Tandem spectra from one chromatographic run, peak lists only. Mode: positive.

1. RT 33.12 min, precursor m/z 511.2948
strong (>30%): 493.571 481.447 275.186
medium (5-30%): 494.467 455.459 453.526 451.551 229.212
weak (<5%): 480.653 475.501

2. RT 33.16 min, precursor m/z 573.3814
strong (>30%): 555.662 554.689 515.497
medium (5-30%): 556.526 538.766 537.727 525.578 517.477 516.417 512.863

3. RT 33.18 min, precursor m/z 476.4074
strong (>30%): 364.426
medium (5-30%): 459.453 420.492
weak (<5%): 460.556 441.507 440.538 431.499 413.436 235.294 209.230

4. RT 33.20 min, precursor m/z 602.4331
strong (>30%): 584.620 515.440
medium (5-30%): 585.668 583.656 566.730 546.385 544.502 528.606 490.533 489.570

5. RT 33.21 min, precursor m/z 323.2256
strong (>30%): 266.143 235.295 225.256 137.145 109.150
medium (5-30%): 291.802 282.286 141.132 135.055 125.159

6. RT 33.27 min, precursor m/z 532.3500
strong (>30%): 515.589 514.604 476.446 475.553
medium (5-30%): 513.830 497.485 489.571 474.577 472.569 420.507

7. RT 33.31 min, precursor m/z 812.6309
strong (>30%): 207.998 184.073
medium (5-30%): 627.532 605.550 120.966
weak (<5%): 671.482 629.468 146.981 110.021 95.085

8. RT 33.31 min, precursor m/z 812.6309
strong (>30%): 794.706 778.747 753.717 725.723 627.708 605.668 515.435 208.014
medium (5-30%): 714.806 671.675

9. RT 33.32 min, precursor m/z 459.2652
strong (>30%): 404.206 348.143
medium (5-30%): 403.202 347.140
weak (<5%): 442.367 292.082 291.078 175.028 149.059 137.046

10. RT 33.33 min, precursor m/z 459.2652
strong (>30%): 404.365 403.373
medium (5-30%): 442.502
weak (<5%): 443.430 441.518 400.479

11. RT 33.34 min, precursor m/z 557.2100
strong (>30%): 540.136
medium (5-30%): 540.809 538.849 501.583 340.128
weak (<5%): 538.124 499.575 493.676 445.517 444.530

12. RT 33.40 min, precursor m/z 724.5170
strong (>30%): 630.734 625.747 210.241
medium (5-30%): 707.716 706.760 705.786 681.853 626.752 599.703 210.890

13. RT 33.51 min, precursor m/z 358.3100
strong (>30%): 341.419 302.345
medium (5-30%): 342.177 283.337 246.019 243.806 233.248 217.240
weak (<5%): 175.171

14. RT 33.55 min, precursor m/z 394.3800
strong (>30%): 377.386 376.444
medium (5-30%): 362.440 109.142
weak (<5%): 378.345 310.367 296.337 292.245 281.302 240.277

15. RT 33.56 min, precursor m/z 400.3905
strong (>30%): 383.380 342.391 341.390
medium (5-30%): 365.397 344.387 343.362 300.259 299.281 286.263 231.244

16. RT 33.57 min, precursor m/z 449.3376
strong (>30%): 431.516
medium (5-30%): 403.475 393.389 391.475 389.424 123.071
weak (<5%): 417.441 376.465 181.225 151.092

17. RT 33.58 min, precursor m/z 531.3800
strong (>30%): 475.294 419.193
medium (5-30%): 475.235 474.286 418.223 417.223 363.169 268.117 267.115 264.914

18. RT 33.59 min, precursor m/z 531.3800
strong (>30%): 475.453
medium (5-30%): 514.508 513.624 474.480 419.394
weak (<5%): 499.594 495.760 476.307 471.660 418.682

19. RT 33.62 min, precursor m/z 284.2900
strong (>30%): 267.313 224.274
medium (5-30%): 268.075 203.228 199.168 198.205 183.932 170.215 168.166 68.933

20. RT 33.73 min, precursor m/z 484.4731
strong (>30%): 467.532 439.512 426.513 425.421
medium (5-30%): 452.497 437.508 429.492 428.464 424.467 228.278

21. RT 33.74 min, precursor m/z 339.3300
strong (>30%): 322.393 279.226 149.142 135.150 123.072 99.059
medium (5-30%): 195.215 179.206 85.121

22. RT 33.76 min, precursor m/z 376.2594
strong (>30%): 348.352 330.749 152.201 123.144 109.148
medium (5-30%): 346.361 315.350 305.714 291.296 208.103

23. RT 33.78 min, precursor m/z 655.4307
strong (>30%): 638.613 637.705 636.789 599.477 595.678
medium (5-30%): 619.623 610.601 597.666 579.652 227.259

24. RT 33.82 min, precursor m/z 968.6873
strong (>30%): 951.935 594.384
medium (5-30%): 951.213 769.696 725.731 531.482 487.479 381.361 340.147 271.250

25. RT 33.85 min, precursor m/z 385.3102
strong (>30%): 217.221
medium (5-30%): 329.355 217.902 189.184
weak (<5%): 315.346 300.235 273.277

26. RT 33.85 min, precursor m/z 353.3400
strong (>30%): 353.337 149.132 123.117 111.117 109.101 97.101 95.086
medium (5-30%): 151.148 137.132 125.096

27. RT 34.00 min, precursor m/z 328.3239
strong (>30%): 328.321 298.310
medium (5-30%): 280.300
weak (<5%): 310.310 267.268 212.237 156.175 111.117 98.096 97.101

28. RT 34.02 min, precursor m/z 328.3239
strong (>30%): 300.331 293.339 286.319
medium (5-30%): 252.281 235.741 206.256 161.010 158.207 150.118

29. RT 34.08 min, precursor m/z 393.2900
strong (>30%): 376.389 357.438 281.258 280.276 151.126 150.055 149.047 113.155 109.131
medium (5-30%): 123.167

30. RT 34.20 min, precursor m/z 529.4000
strong (>30%): 512.540 511.502 473.411
medium (5-30%): 510.669 483.503 482.814 471.545 469.323 455.511 403.465

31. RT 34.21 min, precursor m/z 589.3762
strong (>30%): 530.430 526.400 477.375
medium (5-30%): 531.436 529.451 504.433 499.439 435.382 187.829 140.143

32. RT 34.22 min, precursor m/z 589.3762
strong (>30%): 571.691 544.662 533.736 531.708 530.640 529.711
medium (5-30%): 570.689 526.538 515.700 477.655

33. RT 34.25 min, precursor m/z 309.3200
strong (>30%): 151.164 123.119 109.136 81.113
medium (5-30%): 250.298 155.201 141.156 140.088 139.182 113.112

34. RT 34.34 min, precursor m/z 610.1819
strong (>30%): 355.070
medium (5-30%): 418.995 415.036 400.985 299.061 285.009 281.051 239.095 221.084 149.045

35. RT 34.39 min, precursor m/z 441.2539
strong (>30%): 423.521 395.467 385.384
medium (5-30%): 384.712 339.389 329.325 315.305 275.306
weak (<5%): 355.351 311.332

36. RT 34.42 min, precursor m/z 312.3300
strong (>30%): 255.309 213.246
medium (5-30%): 295.360 276.337 214.248 184.155 170.168 140.080 126.132 111.148

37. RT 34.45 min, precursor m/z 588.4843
strong (>30%): 530.430
medium (5-30%): 487.301 435.851 431.233 348.947 314.947 305.781 261.864 143.091 140.143

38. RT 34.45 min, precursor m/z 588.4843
strong (>30%): 570.649 543.528 530.617
medium (5-30%): 571.595 569.950 552.635 532.648 531.542 483.549 475.575

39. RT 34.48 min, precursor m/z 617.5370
strong (>30%): 530.431
medium (5-30%): 292.200 140.144
weak (<5%): 572.976 542.504 512.426 455.437 362.258 339.273 209.162

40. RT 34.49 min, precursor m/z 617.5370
strong (>30%): 599.613 530.663
medium (5-30%): 600.582 581.769 561.397 559.617 505.598 504.679
weak (<5%): 557.698 531.646

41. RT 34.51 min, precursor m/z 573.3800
strong (>30%): 555.629 554.677 517.449
medium (5-30%): 556.502 537.722 531.524 530.620 516.549 515.574 510.490

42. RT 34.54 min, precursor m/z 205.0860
strong (>30%): 164.044 148.090 147.084 145.132 144.130 121.105 95.103
medium (5-30%): 193.848 133.154 112.987

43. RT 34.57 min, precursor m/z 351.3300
strong (>30%): 334.334 253.312 211.207 169.162 165.214 155.200 151.198 139.150 137.153 125.142

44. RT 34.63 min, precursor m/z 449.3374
strong (>30%): 393.308 389.461
medium (5-30%): 433.163 417.685 405.497 402.755 394.023 373.346 123.102 109.110

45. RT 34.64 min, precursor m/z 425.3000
strong (>30%): 369.365
medium (5-30%): 408.421 370.014 341.366 313.350 285.344 219.264 141.170
weak (<5%): 325.405 233.253

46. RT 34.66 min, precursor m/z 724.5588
strong (>30%): 630.529
medium (5-30%): 518.406 195.036 184.074
weak (<5%): 604.536 227.199 199.169 120.965 116.968 100.112

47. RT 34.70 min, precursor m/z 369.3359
strong (>30%): 339.414 313.290 285.348 267.324 243.182 149.093
medium (5-30%): 352.406 327.383 295.370 257.209

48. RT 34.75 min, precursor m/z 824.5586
strong (>30%): 806.703 765.745 639.701
medium (5-30%): 807.806 788.602 766.825 764.787 750.895 739.623 737.679

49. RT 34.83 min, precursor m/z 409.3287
strong (>30%): 353.425
medium (5-30%): 354.103
weak (<5%): 363.660 233.223 193.206 169.202 149.156 97.132 95.114

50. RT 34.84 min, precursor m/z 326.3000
strong (>30%): 228.970 151.145 137.177 116.158 111.112
medium (5-30%): 269.301 265.759 250.301 166.081 165.205

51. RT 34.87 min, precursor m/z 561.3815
strong (>30%): 543.614 542.587
medium (5-30%): 516.574 515.630 505.505 504.743 503.586 501.447 449.551 441.534

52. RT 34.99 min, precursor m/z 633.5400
strong (>30%): 521.577 520.592 519.602
medium (5-30%): 615.666 479.578 478.562 477.566 476.583
weak (<5%): 577.604 518.540

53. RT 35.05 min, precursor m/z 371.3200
strong (>30%): 259.211
medium (5-30%): 329.264 241.259 147.064 129.077 111.117
weak (<5%): 355.204 354.431 311.255 195.077

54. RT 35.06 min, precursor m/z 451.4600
strong (>30%): 432.732 415.485 395.456
medium (5-30%): 419.658 394.692 376.653 283.338 163.203 149.183 123.123

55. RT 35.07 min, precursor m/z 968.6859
strong (>30%): 283.263 227.201 171.138
medium (5-30%): 255.232 199.169
weak (<5%): 155.070 133.086 111.044

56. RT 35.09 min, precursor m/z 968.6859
strong (>30%): 283.323 227.278
medium (5-30%): 951.880 950.906
weak (<5%): 905.860 883.832 870.920 855.910 543.560 271.236

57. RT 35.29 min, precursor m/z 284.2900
strong (>30%): 265.271 102.091

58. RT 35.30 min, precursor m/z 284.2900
strong (>30%): 225.263 224.222 140.088
medium (5-30%): 268.158 223.007 198.099 160.131 127.060 111.142 71.100

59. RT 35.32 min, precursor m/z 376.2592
strong (>30%): 359.323 358.397 293.271
medium (5-30%): 334.165 332.323 320.336 263.312 246.280 207.213 123.154

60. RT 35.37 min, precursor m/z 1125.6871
strong (>30%): 1108.098 1094.078 1079.140 1041.044 982.037 963.816 953.708 947.785 803.462 800.019

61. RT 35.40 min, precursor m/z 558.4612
strong (>30%): 540.666
medium (5-30%): 541.557 502.531
weak (<5%): 523.639 522.749 501.727 500.572 498.495 495.601 446.548

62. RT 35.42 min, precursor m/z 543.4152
strong (>30%): 526.419 525.606 524.695 500.568 487.493 431.495
medium (5-30%): 499.597 485.532 483.495 469.507

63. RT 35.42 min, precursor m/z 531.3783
strong (>30%): 475.260 433.249 419.198 377.187
medium (5-30%): 489.312 363.135 321.124 269.093 227.083
weak (<5%): 325.156

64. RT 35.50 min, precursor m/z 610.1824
strong (>30%): 355.070 285.009
medium (5-30%): 418.995 415.036 400.984 299.061 281.051 239.094 221.084 149.045

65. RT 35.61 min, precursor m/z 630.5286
strong (>30%): 518.591
medium (5-30%): 517.581 476.578 475.576
weak (<5%): 544.661 543.556 519.439 432.500 431.498 363.450

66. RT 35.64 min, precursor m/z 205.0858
strong (>30%): 187.179 149.058
medium (5-30%): 163.890 144.084 89.968
weak (<5%): 107.115

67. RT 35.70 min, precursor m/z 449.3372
strong (>30%): 432.504 393.412 193.229 165.115 151.200 123.167
medium (5-30%): 405.656 327.365 309.301 207.204

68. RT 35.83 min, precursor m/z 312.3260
strong (>30%): 295.323 294.340
medium (5-30%): 268.190
weak (<5%): 256.002 255.285 250.317 239.233 226.862 179.868 169.172

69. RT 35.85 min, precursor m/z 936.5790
strong (>30%): 918.887 849.768 824.368
medium (5-30%): 919.890 878.760 876.975 851.788 797.044 789.946 673.833

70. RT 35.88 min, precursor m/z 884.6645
strong (>30%): 227.236
medium (5-30%): 867.924 359.402 271.303 227.879
weak (<5%): 866.923 641.698 624.726 403.321

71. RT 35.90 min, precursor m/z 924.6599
strong (>30%): 227.201
medium (5-30%): 283.263 171.138
weak (<5%): 111.044

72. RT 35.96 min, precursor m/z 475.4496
strong (>30%): 458.509 419.303 363.404
medium (5-30%): 456.833 402.476 191.242 165.204 151.197 149.143 119.148

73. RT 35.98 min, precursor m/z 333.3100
strong (>30%): 315.389
medium (5-30%): 277.336 231.266 221.276 205.208 203.251 193.210 163.137 151.152 123.138

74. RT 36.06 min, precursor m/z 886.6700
strong (>30%): 228.204 227.200
medium (5-30%): 229.207
weak (<5%): 799.518 256.235 255.231 200.173 199.169

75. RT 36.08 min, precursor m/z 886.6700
strong (>30%): 228.258 227.280
medium (5-30%): 869.830 868.890 799.854 795.777 701.920 626.738 256.301 229.285

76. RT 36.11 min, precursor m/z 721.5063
strong (>30%): 703.822 702.734 663.653 661.670 623.822 606.827 597.763 184.116
medium (5-30%): 704.779 609.853

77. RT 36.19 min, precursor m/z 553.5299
strong (>30%): 535.556 497.479
medium (5-30%): 536.715 517.790 509.678 495.591 493.655 481.500 479.528 441.670

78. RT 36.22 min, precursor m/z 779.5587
strong (>30%): 762.773 761.844 761.083 720.755 719.730 691.854
medium (5-30%): 743.896 721.770 663.727 563.675

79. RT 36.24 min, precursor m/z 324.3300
strong (>30%): 240.298 226.164 86.056
medium (5-30%): 305.375 296.341 293.925 264.023 249.306 241.239 152.185

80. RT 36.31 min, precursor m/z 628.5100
strong (>30%): 613.676 610.666 543.632 517.562 475.546 431.472
medium (5-30%): 614.756 557.605 556.699 516.583

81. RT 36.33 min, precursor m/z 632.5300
strong (>30%): 520.549 519.565 518.632
medium (5-30%): 546.668 545.654 478.558 477.570 476.560 433.499 432.473

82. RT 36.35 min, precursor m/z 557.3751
strong (>30%): 557.376 501.313 445.250
medium (5-30%): 389.188 295.146
weak (<5%): 445.364 444.346 403.354 351.209 239.083

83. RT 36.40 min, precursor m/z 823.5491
strong (>30%): 805.788 763.835
medium (5-30%): 806.793 787.581 780.702 764.750 738.594 707.722 661.834 287.132

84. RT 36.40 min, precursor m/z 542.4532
strong (>30%): 542.453 499.399 456.393 413.338
medium (5-30%): 527.429 469.400 430.328 387.322 385.307
weak (<5%): 471.366

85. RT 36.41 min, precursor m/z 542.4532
strong (>30%): 499.543 456.516
medium (5-30%): 525.499 524.585 512.561 486.489 469.571 431.473 413.448 387.427

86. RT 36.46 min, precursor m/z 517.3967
strong (>30%): 487.540 431.482
medium (5-30%): 499.572 461.490 430.785 390.445 364.416 363.419 362.415
weak (<5%): 432.337

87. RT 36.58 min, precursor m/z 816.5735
strong (>30%): 798.747 782.728 631.824
medium (5-30%): 799.758 780.627 675.712 630.736 283.247 255.265 184.090

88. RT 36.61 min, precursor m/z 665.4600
strong (>30%): 609.626
medium (5-30%): 610.246 608.690 553.578 552.571
weak (<5%): 647.747 607.850 551.494

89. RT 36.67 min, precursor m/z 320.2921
strong (>30%): 302.376 277.315 192.218 191.101
medium (5-30%): 276.249 266.863 166.175 165.150 156.004 151.108

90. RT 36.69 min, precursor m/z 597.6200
strong (>30%): 579.557
medium (5-30%): 580.627 541.541 505.552 489.449 487.482 475.563 383.340 341.297 251.141

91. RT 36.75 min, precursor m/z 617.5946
strong (>30%): 600.636 599.663 505.692
medium (5-30%): 581.744 572.707 562.281 561.491 559.653 557.648 199.213

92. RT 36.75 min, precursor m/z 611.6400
strong (>30%): 356.070 355.069 286.009 285.010 221.084 149.045
medium (5-30%): 300.062 299.061 240.095 239.095

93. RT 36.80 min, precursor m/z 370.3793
strong (>30%): 329.028
medium (5-30%): 342.704 329.955 309.689 295.346 272.792 245.277 168.952 149.115 137.068

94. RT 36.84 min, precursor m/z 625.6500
strong (>30%): 607.723 569.523 565.662 551.743
medium (5-30%): 608.596 607.044 568.612 567.654 541.710 315.393

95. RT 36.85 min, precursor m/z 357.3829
strong (>30%): 341.376 299.289
medium (5-30%): 327.704 323.334 301.333 300.229 287.158 270.034 231.263 178.139

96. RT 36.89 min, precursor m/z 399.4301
strong (>30%): 381.459 299.244
medium (5-30%): 382.456 357.428 343.198 273.293 255.214 199.126
weak (<5%): 231.176 217.206

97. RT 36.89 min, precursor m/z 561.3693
strong (>30%): 419.234 363.172
medium (5-30%): 475.297 307.109 140.143
weak (<5%): 543.492 542.492 448.376 421.400 336.250

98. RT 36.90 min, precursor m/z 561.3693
strong (>30%): 543.519 475.426
medium (5-30%): 542.754
weak (<5%): 544.561 515.752 505.536 503.571 501.577 474.077 419.354

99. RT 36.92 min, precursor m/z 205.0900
strong (>30%): 149.160 135.101
medium (5-30%): 188.197 164.068 105.121
weak (<5%): 176.190 123.156 110.031 107.120 104.060

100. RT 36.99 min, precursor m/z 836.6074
strong (>30%): 227.247
medium (5-30%): 819.813 227.947
weak (<5%): 818.993 777.763 653.715 637.648 531.595 487.438

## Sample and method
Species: Homo sapiens
MS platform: LTQ Orbitrap Velos
Preparation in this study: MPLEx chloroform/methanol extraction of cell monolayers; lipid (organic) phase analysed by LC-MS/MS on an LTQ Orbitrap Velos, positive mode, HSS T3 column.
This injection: material: primary human airway epithelial cells; treatment: icMERS-CoV infection; time: 0 h; method: lipidomics LC-MS/MS positive mode, HSS T3 column, LTQ Orbitrap Velos
Title: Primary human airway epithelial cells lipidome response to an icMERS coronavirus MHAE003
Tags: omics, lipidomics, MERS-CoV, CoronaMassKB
